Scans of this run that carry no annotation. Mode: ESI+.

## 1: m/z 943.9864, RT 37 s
(872.0717 561)
(762.4116 596)
(754.6497 368)
(715.7647 631)
(689.9683 754)
(678.7686 403)
(640.6467 403)
(541.5869 526)
(509.3750 981)
(469.1366 999)
(408.7382 596)
(374.9306 736)
(335.2686 88)

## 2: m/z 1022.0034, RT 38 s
(948.8348 65)
(946.1637 65)
(945.9963 169)
(945.0265 134)
(944.9736 119)
(943.9958 999)
(921.9968 70)
(847.9199 169)
(830.1635 184)
(801.7211 144)
(796.9887 159)
(744.6772 94)
(719.5076 134)
(714.5405 219)
(688.6514 149)
(652.1536 149)
(636.6732 194)
(475.2608 179)

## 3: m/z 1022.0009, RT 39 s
(948.4166 67)
(947.2585 41)
(945.9664 138)
(945.9113 123)
(945.7766 92)
(945.5257 195)
(945.4645 72)
(945.2993 72)
(945.0057 307)
(944.6349 184)
(943.9872 999)
(926.7032 102)
(926.2185 61)
(893.0009 133)
(857.1004 118)
(795.8866 26)
(766.7086 169)
(742.6842 323)
(682.6779 169)
(650.5475 26)
(610.7418 149)
(604.4474 67)
(522.7574 195)
(487.8209 102)
(480.1104 92)
(452.8253 179)
(415.8543 246)
(412.4398 108)
(374.8222 87)
(178.8375 190)
(154.0968 143)

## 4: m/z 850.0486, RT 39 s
(809.0295 294)
(808.1460 303)
(807.9857 999)
(675.9963 232)
(645.7996 268)
(636.7375 285)
(626.8073 357)
(563.9763 285)
(512.8120 232)
(495.0392 223)
(451.9702 268)
(346.9240 303)
(335.2171 45)
(324.9586 214)

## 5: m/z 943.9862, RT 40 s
(943.9977 999)
(802.7234 142)
(724.6355 255)
(718.7006 170)
(669.6874 205)
(654.7983 191)
(485.8360 184)
(453.9102 213)
(424.4788 163)
(417.8781 142)
(364.1257 35)

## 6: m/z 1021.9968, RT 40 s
(950.6121 48)
(946.3447 183)
(945.9955 365)
(944.9879 355)
(944.0056 999)
(931.6234 77)
(922.0195 259)
(890.0889 106)
(882.5519 211)
(757.4570 269)
(729.7074 375)
(725.6109 221)
(711.2341 202)
(688.8071 423)
(647.8598 269)
(548.7287 336)
(546.7723 250)
(496.7855 279)
(482.6737 230)
(371.9377 624)
(160.0760 96)
(159.9652 413)
(101.0014 336)

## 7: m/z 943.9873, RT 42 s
(943.9878 999)
(923.7181 109)
(811.6290 168)
(769.9631 299)
(759.9940 73)
(725.7338 204)
(716.5675 270)
(693.9301 87)
(690.5734 36)
(678.6998 211)
(666.5952 87)
(650.7604 211)
(456.7087 394)
(452.0757 109)
(451.4919 343)
(422.8031 153)
(382.1129 219)
(378.8789 270)
(241.0892 262)
(234.9450 372)
(217.0380 357)

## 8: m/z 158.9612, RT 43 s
(118.4961 999)
(117.4562 53)
(108.4945 263)
(107.4996 263)
(106.9861 410)
(99.4909 673)
(95.6261 589)

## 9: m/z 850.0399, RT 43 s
(809.0129 550)
(808.0006 999)
(806.8620 418)
(759.2263 163)
(676.9798 316)
(631.0848 285)
(629.8155 163)
(587.2057 296)
(586.7091 214)
(578.6474 133)
(574.4085 184)
(573.3214 224)
(528.7265 133)
(525.0168 306)
(512.8660 316)
(509.7920 296)
(429.9419 367)
(359.9372 336)
(349.9928 357)
(341.0638 51)
(340.9884 51)
(299.9321 398)
(290.9453 510)
(241.8811 449)
(200.8776 51)
(161.0166 449)

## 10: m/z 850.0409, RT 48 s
(809.9976 264)
(809.2557 88)
(809.0042 294)
(808.9557 304)
(808.0770 392)
(807.9943 999)
(797.9827 274)
(792.8746 49)
(746.9213 225)
(744.6548 176)
(726.6249 284)
(694.0200 304)
(680.5114 225)
(676.9784 313)
(675.9763 235)
(672.6785 255)
(656.9395 323)
(575.7739 343)
(570.8939 294)
(519.9037 284)
(518.7834 333)
(487.3070 49)
(474.8005 215)
(471.9597 313)
(469.8003 313)
(451.9492 206)
(433.8468 392)
(413.9491 480)
(392.9466 206)
(327.7557 470)
(291.8254 450)
(271.9046 49)

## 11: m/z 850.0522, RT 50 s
(807.9863 999)
(790.9760 160)
(766.9130 173)
(743.0156 147)
(710.8948 218)
(676.0205 307)
(675.9786 237)
(650.2281 199)
(643.2584 32)
(643.1978 243)
(619.7023 218)
(584.7202 224)
(576.4189 192)
(563.9531 211)
(561.8093 160)
(529.6838 173)
(516.7907 122)
(462.0031 179)
(451.9493 301)
(431.9668 199)
(408.0179 211)
(392.9033 179)
(319.9552 218)
(300.9328 186)
(299.9185 186)
(279.8900 224)
(248.8052 327)
(162.9673 166)

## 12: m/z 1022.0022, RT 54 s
(1005.9805 146)
(1002.9337 200)
(1001.9129 230)
(946.9099 100)
(946.0087 215)
(945.1896 115)
(945.0150 423)
(943.9953 999)
(943.8745 138)
(942.7864 85)
(801.5851 261)
(790.9871 138)
(769.9585 138)
(731.9461 161)
(674.7656 207)
(653.9383 315)
(550.6842 184)
(546.1537 323)
(531.1139 123)
(527.4645 169)
(446.7136 146)
(424.9795 307)
(424.3724 338)
(300.9362 161)
(136.9771 307)
(107.9624 238)

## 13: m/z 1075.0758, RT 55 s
(1072.9968 322)
(922.0201 165)
(913.0793 223)
(887.6151 256)
(845.9671 281)
(789.0068 289)
(651.5941 322)
(615.5967 322)
(589.7120 149)
(333.8522 173)
(155.0967 107)
(154.0967 999)

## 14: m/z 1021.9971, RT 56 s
(989.9725 216)
(983.8950 99)
(953.9293 111)
(950.7415 111)
(948.4784 173)
(946.5853 173)
(946.2117 92)
(945.9914 579)
(944.9951 475)
(943.9855 999)
(930.1483 191)
(873.6644 86)
(862.6950 31)
(829.0677 166)
(818.2548 166)
(777.0161 253)
(754.9825 160)
(749.8125 148)
(734.7704 234)
(733.9667 179)
(720.7140 154)
(713.6250 148)
(709.7543 222)
(702.6721 228)
(602.5799 166)
(545.9258 111)
(528.4843 271)
(526.5141 247)
(519.4727 210)
(463.4973 278)
(250.2861 80)
(161.0168 234)

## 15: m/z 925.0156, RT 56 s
(925.0229 27)
(923.0102 266)
(922.1694 32)
(922.0104 999)
(921.8937 23)
(825.3126 26)
(804.2640 23)
(792.0342 27)
(790.9963 30)
(789.9883 81)
(678.9808 36)
(677.9747 132)
(675.9754 47)
(651.5635 24)
(641.9969 21)
(565.9639 122)
(545.9647 30)
(500.7819 23)
(453.9656 23)
(433.9438 53)
(347.1095 21)
(341.9465 24)
(331.9964 21)
(328.9617 33)
(321.9288 60)
(318.8382 24)
(265.9479 23)
(247.9325 36)
(244.9275 22)
(229.9166 30)
(211.9488 32)
(176.9740 24)
(155.0000 22)
(137.9946 26)
(106.9658 25)
(101.9840 24)

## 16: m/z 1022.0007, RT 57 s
(1013.4245 133)
(1008.9816 99)
(951.0119 90)
(945.6489 85)
(945.0197 265)
(943.9970 999)
(898.5118 142)
(845.6085 137)
(811.5337 24)
(764.7541 194)
(761.6804 166)
(751.9670 114)
(750.6850 99)
(731.5910 133)
(680.7661 180)
(677.8145 118)
(674.7710 156)
(668.0769 142)
(591.8262 128)
(538.8064 80)
(495.8016 137)
(485.3276 99)
(477.3759 128)
(439.7579 156)
(175.1096 180)
(136.9725 241)
(107.9645 218)
(101.0035 185)

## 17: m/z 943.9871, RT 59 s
(943.9918 999)
(908.4067 436)
(871.0195 425)
(851.7141 234)
(825.1414 181)
(794.7087 298)
(759.7565 53)
(675.0555 446)
(632.8018 308)
(589.7316 202)
(583.9554 244)
(573.8560 446)
(571.7791 266)
(514.8833 436)
(498.4910 553)
(494.7829 234)
(480.4816 489)
(477.3108 531)
(451.4926 191)
(442.9609 149)
(398.9190 521)
(379.1740 372)
(378.9725 553)
(305.2051 287)
(266.0180 266)

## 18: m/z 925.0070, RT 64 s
(923.0082 323)
(922.0071 999)
(921.8585 19)
(906.3442 22)
(790.9945 36)
(789.9891 180)
(769.9952 21)
(726.1182 21)
(678.9977 43)
(677.9778 90)
(656.0575 21)
(655.9675 29)
(642.7589 19)
(635.9899 19)
(634.4249 21)
(614.7231 17)
(565.9619 64)
(545.9571 30)
(491.8210 19)
(454.9445 17)
(453.9457 22)
(451.9396 19)
(413.9505 18)
(383.6713 20)
(362.8017 21)
(348.0002 20)
(347.1801 17)
(341.9385 80)
(331.9833 22)
(321.9297 61)
(248.9999 18)
(247.9276 42)
(241.9464 23)
(237.9477 18)
(211.9720 18)
(183.8874 21)

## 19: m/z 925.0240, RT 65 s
(925.0133 25)
(923.0163 363)
(922.1710 26)
(922.0101 999)
(921.4221 25)
(921.1925 23)
(790.9790 58)
(789.9984 111)
(778.9092 18)
(774.1340 21)
(740.7063 19)
(678.9731 43)
(678.0618 18)
(677.9762 166)
(676.9803 18)
(667.8042 18)
(658.0369 24)
(572.3549 23)
(565.9643 41)
(563.9531 31)
(547.9601 19)
(545.9531 31)
(414.9541 17)
(413.9264 25)
(342.9136 18)
(341.9433 35)
(321.9243 29)
(256.9655 31)
(238.9633 25)
(229.9291 19)
(228.8262 19)
(189.9390 19)
(179.7865 18)
(171.9947 20)
(153.9882 19)
(139.9868 20)

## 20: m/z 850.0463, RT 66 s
(834.6879 124)
(808.0008 999)
(804.1627 129)
(766.0261 150)
(693.9731 180)
(683.9844 137)
(679.1728 227)
(677.9803 180)
(677.6591 146)
(676.0112 197)
(656.0015 116)
(640.8278 171)
(635.9950 137)
(594.9819 163)
(561.8377 129)
(561.0784 167)
(560.7485 150)
(545.8331 150)
(543.9653 137)
(502.9134 176)
(489.1763 129)
(471.8302 214)
(447.8545 184)
(431.9628 150)
(428.8412 120)
(410.9500 180)
(399.7900 206)
(395.2266 189)
(354.8880 176)
(329.2244 116)
(299.9393 141)
(288.0062 133)
(250.9447 163)
(236.9570 214)
(232.9453 150)
(133.9841 167)

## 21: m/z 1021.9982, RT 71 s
(1003.9110 276)
(982.9650 113)
(981.5241 157)
(951.1712 79)
(949.7599 64)
(945.9547 133)
(945.0367 113)
(944.9849 167)
(943.9853 999)
(942.8109 113)
(927.2006 84)
(795.5726 202)
(790.9760 177)
(747.6232 133)
(715.7161 162)
(670.8008 79)
(661.8459 157)
(534.7852 148)
(532.5276 98)
(528.4706 212)
(465.1227 123)
(454.8099 217)
(361.2263 187)
(350.9022 123)
(107.9665 192)
(106.0272 25)

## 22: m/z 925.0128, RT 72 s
(925.0200 19)
(923.0125 615)
(922.0062 999)
(892.5376 19)
(861.9791 24)
(791.0305 32)
(790.9833 27)
(789.9903 138)
(769.9832 27)
(764.3906 19)
(678.9814 34)
(677.9785 147)
(676.9802 22)
(599.3256 20)
(565.9678 55)
(546.9634 20)
(546.9261 20)
(545.9601 31)
(543.9534 31)
(529.8350 19)
(462.0287 23)
(454.9520 19)
(453.9497 56)
(433.9406 19)
(431.9526 19)
(332.7766 22)
(321.9355 29)
(319.9327 24)
(301.9290 20)
(268.1125 25)
(250.9079 27)
(248.1369 20)
(236.9600 22)
(200.8918 22)
(185.9443 21)
(175.9920 36)

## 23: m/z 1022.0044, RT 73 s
(949.5276 173)
(946.0068 245)
(945.8024 191)
(945.1415 191)
(944.9797 663)
(943.9860 999)
(929.4694 200)
(927.7893 109)
(924.0042 318)
(883.6769 327)
(880.7684 209)
(818.6427 291)
(751.7437 263)
(660.7308 363)
(535.7987 272)
(528.4756 400)
(451.6747 145)
(332.8967 345)
(327.2270 291)

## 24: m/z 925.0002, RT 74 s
(923.1481 31)
(923.0111 409)
(922.8535 39)
(922.0128 999)
(921.7852 23)
(808.0080 30)
(789.9873 116)
(771.5008 23)
(745.1172 23)
(678.9685 41)
(677.9745 130)
(675.9816 31)
(666.3036 25)
(657.9624 37)
(627.0424 24)
(566.9506 44)
(565.9705 79)
(545.9840 41)
(545.9572 25)
(543.9587 25)
(454.9365 36)
(453.9476 35)
(451.9615 36)
(429.9425 24)
(370.9754 25)
(341.9334 23)
(328.9827 22)
(321.9330 27)
(254.9682 23)
(249.9274 23)
(247.9961 22)
(238.9570 32)
(213.9385 26)
(152.9133 22)
(149.9420 22)
(128.1669 23)

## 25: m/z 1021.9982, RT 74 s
(949.3378 187)
(948.8657 226)
(946.7089 101)
(945.0014 125)
(943.9808 999)
(930.4893 219)
(685.0837 109)
(667.7637 195)
(663.6760 304)
(644.7390 219)
(639.7756 382)
(546.6848 180)
(528.5078 101)
(289.1324 258)

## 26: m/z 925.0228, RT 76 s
(923.0078 357)
(922.2264 40)
(922.1807 26)
(922.0081 999)
(807.9987 28)
(790.9873 56)
(789.9908 185)
(789.7340 34)
(770.0250 29)
(678.9778 43)
(677.9819 146)
(675.9943 39)
(668.1335 26)
(566.0190 26)
(565.9670 65)
(563.9737 28)
(561.9603 27)
(546.9263 34)
(545.9600 32)
(523.9326 29)
(453.9413 60)
(442.9916 26)
(433.9258 32)
(431.9609 39)
(413.9585 27)
(391.9334 34)
(342.9333 38)
(341.9304 50)
(330.9604 26)
(321.9279 61)
(258.9690 26)
(257.9642 26)
(247.9373 41)
(194.9558 31)
(176.9502 27)
(175.9852 40)

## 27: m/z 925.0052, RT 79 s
(923.0101 334)
(922.0098 999)
(921.8329 29)
(921.1755 20)
(916.8855 22)
(789.9907 115)
(773.0609 19)
(736.2180 25)
(679.9760 20)
(678.9783 20)
(677.9751 111)
(657.9725 24)
(656.0327 19)
(634.5258 25)
(566.9543 22)
(565.9654 58)
(555.8957 24)
(545.9583 19)
(493.9868 21)
(453.9430 47)
(432.9649 20)
(374.2682 25)
(372.1035 24)
(326.8960 19)
(321.9303 27)
(291.9482 20)
(259.9438 29)
(256.9713 19)
(247.9429 23)
(236.9665 26)
(234.9578 23)
(175.9879 22)
(174.0369 23)
(166.0411 24)
(151.9452 19)
(135.9659 25)

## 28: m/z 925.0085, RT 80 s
(923.0136 347)
(922.0090 999)
(921.6221 24)
(893.8947 24)
(790.9957 65)
(789.9868 140)
(789.0746 23)
(776.6729 24)
(678.9789 22)
(677.9792 81)
(657.9579 46)
(655.9635 26)
(566.9661 24)
(565.9604 68)
(563.9625 35)
(545.9595 53)
(503.9473 22)
(494.3405 22)
(454.9340 42)
(453.9497 25)
(451.9751 23)
(433.9483 25)
(432.0292 28)
(396.9975 22)
(342.9208 24)
(330.9640 22)
(321.9573 22)
(321.9296 52)
(297.9676 22)
(276.7524 23)
(254.0633 28)
(245.9536 22)
(236.9671 28)
(229.9538 22)
(229.9166 29)
(165.9718 22)

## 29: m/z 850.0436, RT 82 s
(809.9687 276)
(809.0173 219)
(808.9777 561)
(808.8192 333)
(808.0087 999)
(807.9630 457)
(806.9580 333)
(734.0255 285)
(715.2896 390)
(694.0142 533)
(675.9890 304)
(668.7914 247)
(660.7297 295)
(566.1904 200)
(556.7770 238)
(553.2135 238)
(543.9369 333)
(538.3994 428)
(532.9866 438)
(506.9603 257)
(505.9256 266)
(442.8054 342)
(437.8271 247)
(412.7834 295)
(391.9291 276)
(382.9617 257)
(356.8513 228)
(349.9853 342)
(348.9733 314)
(338.8857 266)
(319.9366 438)
(314.9371 342)
(299.9321 333)
(271.0108 361)
(107.0955 457)
(101.9497 352)

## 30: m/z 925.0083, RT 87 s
(925.0179 30)
(923.0124 390)
(922.0099 999)
(832.1423 19)
(790.9784 33)
(789.9836 133)
(678.9870 51)
(677.9789 87)
(668.3700 17)
(658.9747 21)
(657.6029 19)
(566.9690 27)
(565.9606 21)
(545.9717 34)
(545.9537 17)
(545.9442 18)
(543.9505 21)
(489.1277 17)
(454.9840 23)
(454.9399 22)
(453.9469 23)
(433.9489 44)
(433.1258 21)
(403.9634 18)
(377.1187 16)
(361.9189 25)
(342.9237 44)
(321.9259 50)
(259.9299 21)
(256.9725 25)
(248.9434 21)
(247.9355 58)
(238.9552 17)
(229.9336 18)
(229.9143 23)
(166.0243 24)

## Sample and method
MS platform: maXis
Material: natural product library compound MLS001142920
Method: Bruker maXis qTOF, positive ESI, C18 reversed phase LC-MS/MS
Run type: standard
Dataset: NIH Natural Products Library
